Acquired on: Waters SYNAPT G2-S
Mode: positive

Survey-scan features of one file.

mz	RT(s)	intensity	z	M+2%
804.6554	245	5.9e2	-	-
669.6198	245	5.8e2	-	-
193.1450	245	4.9e2	-	-
274.1700	245	4.2e2	-	-
129.1023	245	4.1e2	-	-
318.2782	245	3.3e2	-	-
801.6328	248	1.0e3	-	-
786.5979	248	8.7e2	-	-
752.2228	248	6.9e2	-	-
298.3458	248	5.4e2	-	-
341.3500	248	5.3e2	-	-
732.1347	248	5.0e2	-	-
570.5951	248	5.0e2	-	-
331.1517	248	4.7e2	-	-
340.3923	248	4.1e2	-	-
605.3962	248	3.9e2	-	-
349.1829	253	9.5e2	-	-
829.6750	253	7.8e2	-	-
185.1650	253	5.9e2	-	-
178.1229	253	5.5e2	-	-
822.7502	253	5.1e2	-	-
359.2393	253	4.9e2	-	-
552.6313	253	4.7e2	-	-
283.0476	253	4.6e2	-	-
824.7578	253	4.4e2	-	-
783.1376	253	3.6e2	-	-
287.7785	253	3.6e2	-	-
247.0940	253	3.5e2	-	-
599.4966	253	3.2e2	-	-
845.7104	257	8.7e2	-	-
717.3625	257	7.5e2	-	-
696.6450	257	6.2e2	-	-
673.3369	257	5.9e2	-	-
665.4181	257	5.4e2	-	-
428.3714	257	5.3e2	-	-
120.1020	257	5.0e2	-	-
567.3275	257	5.0e2	-	-
270.2157	257	4.9e2	-	-
365.1333	257	4.3e2	-	-
686.4384	257	4.2e2	-	-
302.1959	261	1.1e3	-	-
533.3434	261	8.4e2	-	-
294.2086	261	7.0e2	-	-
246.1251	261	6.0e2	-	-
561.3722	261	5.7e2	-	-
539.1621	261	5.3e2	-	-
283.2629	261	5.2e2	-	-
294.9284	261	4.4e2	-	-
346.3122	265	1.2e3	-	-
664.4626	265	1.1e3	-	-
608.3844	265	7.3e2	-	-
367.1555	265	6.0e2	-	-
227.1804	265	5.9e2	-	-
407.3354	265	5.4e2	-	-
783.1486	265	5.4e2	-	-
733.5324	265	5.0e2	-	-
363.3088	265	5.0e2	-	-
840.6528	265	4.3e2	-	-
234.1852	265	3.7e2	-	-
219.1862	268	8.1e2	-	-
167.1544	268	6.1e2	-	-
689.1933	268	5.9e2	-	-
211.1798	268	5.8e2	-	-
349.3283	268	5.4e2	-	-
429.2963	268	4.3e2	-	-
266.9979	268	4.1e2	-	-
327.0768	268	4.1e2	-	-
315.1768	268	4.0e2	-	-
696.4355	268	3.4e2	-	-
571.2726	268	3.3e2	-	-
551.4975	273	8.7e2	-	-
723.5047	273	8.2e2	-	-
607.3923	273	6.4e2	-	-
322.1340	273	5.1e2	-	-
322.2117	273	5.1e2	-	-
170.1375	273	5.1e2	-	-
269.2652	273	4.7e2	-	-
600.4655	273	4.2e2	-	-
760.5745	273	4.2e2	-	-
848.7723	273	3.4e2	-	-
347.1864	277	7.6e2	-	-
689.2009	277	5.3e2	-	-
743.4285	277	3.8e2	-	-
685.4296	282	7.5e2	-	-
710.2038	282	7.5e2	-	-
517.3440	282	6.4e2	-	-
815.6138	282	6.0e2	-	-
802.6323	282	5.7e2	-	-
431.3900	282	5.1e2	-	-
575.4918	282	4.9e2	-	-
389.3963	282	3.9e2	-	-
149.0598	282	3.7e2	-	-
643.2487	282	3.6e2	-	-
643.2393	285	9.9e2	-	-
629.3074	285	7.8e2	-	-
369.4279	285	6.8e2	-	-
210.1844	285	6.7e2	-	-
473.3532	285	6.2e2	-	-
347.3121	285	6.0e2	-	-
837.6139	285	5.9e2	-	-
